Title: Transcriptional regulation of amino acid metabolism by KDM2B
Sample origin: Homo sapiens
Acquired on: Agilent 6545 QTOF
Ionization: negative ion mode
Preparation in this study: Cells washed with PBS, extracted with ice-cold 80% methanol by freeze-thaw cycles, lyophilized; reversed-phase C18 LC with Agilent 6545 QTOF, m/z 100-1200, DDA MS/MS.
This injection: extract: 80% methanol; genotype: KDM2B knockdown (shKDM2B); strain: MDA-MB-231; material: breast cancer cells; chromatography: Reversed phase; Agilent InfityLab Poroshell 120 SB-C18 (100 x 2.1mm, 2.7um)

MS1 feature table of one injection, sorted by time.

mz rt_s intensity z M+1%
189.0179 1169 5.8e4 - -
209.0277 1171 4.9e4 - -
442.0177 1172 5.3e4 - -
235.0218 1175 7.3e4 - -
278.0331 1175 4.0e4 - -
233.0300 1176 3.9e4 - -
521.9840 1177 6.7e4 - -
202.9967 1177 4.0e4 - -
196.9401 1178 3.9e4 - -
505.9877 1182 3.2e5 1 12
567.9150 1182 1.1e5 - -
163.0408 1183 1.1e5 - -
179.8407 1183 5.8e4 - -
221.8510 1186 1.1e5 - -
222.8519 1186 3.5e4 - -
197.9395 1186 4.0e4 - -
138.0182 1187 5.7e4 - -
176.0243 1187 1.1e5 - -
177.8437 1187 5.8e4 - -
98.9543 1191 1.3e5 - -
195.8100 1191 2.5e5 - -
199.8042 1191 1.5e5 - -
223.8483 1191 1.2e5 1 13
228.8850 1193 6.6e4 - -
134.8934 1193 3.8e4 - -
206.9719 1193 3.5e4 - -
229.8817 1194 1.1e5 - -
135.0093 1194 4.3e4 - -
196.0344 1197 4.0e4 - -
239.9105 1199 4.0e4 - -
145.9405 1200 9.5e4 - -
240.9102 1200 8.0e4 - -
342.8152 1200 4.0e4 - -
196.8839 1201 2.5e5 - -
103.9187 1201 2.3e5 - -
138.9056 1201 1.3e5 - -
124.8933 1201 4.6e4 - -
152.8938 1201 3.9e4 - -
182.8957 1201 2.6e5 - -
148.9176 1201 8.5e4 - -
344.8667 1201 4.7e4 - -
194.9235 1202 1.5e5 - -
106.9422 1202 7.7e4 - -
137.9609 1202 7.4e4 - -
328.8278 1202 6.2e4 - -
89.9243 1202 5.1e4 - -
147.9389 1203 7.8e4 - -
186.8551 1203 5.4e4 - -
134.8636 1203 4.9e4 - -
484.7897 1203 4.3e4 1 25
605.9125 1203 3.5e4 1 23
308.8635 1203 2.4e5 - -
338.8592 1203 2.2e5 - -
189.9307 1203 1.9e5 - -
165.0203 1203 1.7e5 - -
340.8542 1203 7.9e4 - -
335.8620 1203 5.9e4 - -
362.8751 1203 4.7e4 - -
164.0237 1203 3.9e4 - -
306.8685 1203 3.5e4 - -
288.0619 1204 3.8e4 - -
241.8823 1205 4.4e4 - -
320.8865 1205 8.4e4 - -
126.8797 1206 1.0e5 - -
174.0080 1206 4.2e4 - -
123.9451 1206 2.9e5 - -
172.8668 1206 1.0e5 - -
482.7888 1206 1.0e5 - -
92.9185 1206 7.1e4 - -
298.8351 1206 5.5e4 - -
307.8557 1207 2.4e5 - -
326.8302 1207 1.5e5 1 10
352.8542 1207 1.4e5 1 9
297.8270 1207 4.4e4 - -
408.7881 1207 3.5e4 - -
178.9033 1208 4.5e4 - -
334.8635 1209 1.2e5 - -
194.0344 1210 2.0e5 - -
289.0581 1210 1.2e5 - -
258.9156 1212 9.9e4 - -
309.8568 1213 4.0e4 - -
130.9424 1214 7.7e4 - -
301.8143 1215 7.3e4 - -
179.9351 1215 6.0e4 - -
311.8437 1215 5.5e4 - -
310.8646 1215 4.2e4 - -
386.8417 1215 4.0e4 - -
329.8096 1215 8.3e4 - -
337.8609 1215 6.9e4 - -
339.8382 1215 3.8e4 - -
128.8767 1216 6.6e4 - -
331.8068 1216 5.6e4 - -
167.8830 1217 2.2e5 - -
170.8696 1220 1.5e5 - -
214.8701 1220 4.5e4 - -
166.8752 1220 7.7e4 - -
303.8116 1222 4.1e4 - -
169.8803 1223 1.4e5 - -
164.8349 1223 5.7e4 - -
168.8722 1225 4.6e4 - -
